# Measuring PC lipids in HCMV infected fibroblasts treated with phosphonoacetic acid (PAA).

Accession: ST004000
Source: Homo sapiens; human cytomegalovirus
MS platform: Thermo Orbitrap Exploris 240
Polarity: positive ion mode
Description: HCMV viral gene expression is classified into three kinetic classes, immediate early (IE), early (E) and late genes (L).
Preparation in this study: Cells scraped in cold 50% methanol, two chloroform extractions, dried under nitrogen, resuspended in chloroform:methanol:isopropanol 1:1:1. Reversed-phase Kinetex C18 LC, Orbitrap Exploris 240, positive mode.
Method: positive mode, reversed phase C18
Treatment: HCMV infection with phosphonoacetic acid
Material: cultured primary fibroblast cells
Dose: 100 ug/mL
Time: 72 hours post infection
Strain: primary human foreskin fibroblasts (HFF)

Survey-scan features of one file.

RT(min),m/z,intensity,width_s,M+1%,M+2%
4.65,864.5261,1.2e5,11,-,-
4.65,658.5100,9.6e4,42,-,-
4.65,297.0824,6.4e4,35,-,-
4.67,491.3606,2.1e5,15,-,-
4.67,583.3242,1.5e5,12,31,-
4.67,524.2722,1.4e5,17,-,-
4.67,358.3680,9.0e4,13,-,-
4.67,343.2114,8.7e4,16,-,-
4.67,399.2507,8.6e4,27,-,-
4.68,908.2581,6.9e4,18,-,-
4.70,544.3372,3.1e5,20,26,-
4.70,820.4992,1.1e5,14,68,-
4.70,601.3341,1.0e5,10,-,-
4.70,372.2168,8.7e4,23,-,-
4.70,615.4871,7.8e4,19,-,-
4.70,552.3055,7.0e4,11,-,-
4.70,623.3165,6.9e4,10,-,-
4.70,309.2058,6.7e4,19,-,-
4.71,403.2326,2.0e5,34,-,-
4.71,702.5362,7.3e4,44,-,-
4.71,572.3707,6.5e4,11,-,-
4.73,865.5291,6.9e4,18,-,-
4.73,336.3260,6.6e4,19,-,-
4.75,524.3613,2.9e5,19,-,-
4.75,530.3238,2.8e5,13,23,-
4.75,508.3032,1.2e5,11,-,-
4.75,550.3502,9.4e4,9,-,-
4.75,237.2213,9.2e4,25,-,-
4.75,329.1595,9.0e4,33,-,-
4.75,303.2319,7.4e4,17,-,-
4.75,248.0255,7.4e4,21,-,-
4.76,526.3139,2.4e5,15,-,-
4.76,385.2925,2.2e5,11,-,-
4.76,532.3031,8.6e4,11,-,-
4.76,430.8883,6.8e4,5,-,-
4.76,777.4774,6.3e4,6,-,-
4.78,372.2898,1.5e5,10,36,-
4.78,297.0822,6.4e4,8,-,-
4.79,269.2474,1.8e5,13,-,-
4.79,504.3532,1.5e5,13,33,-
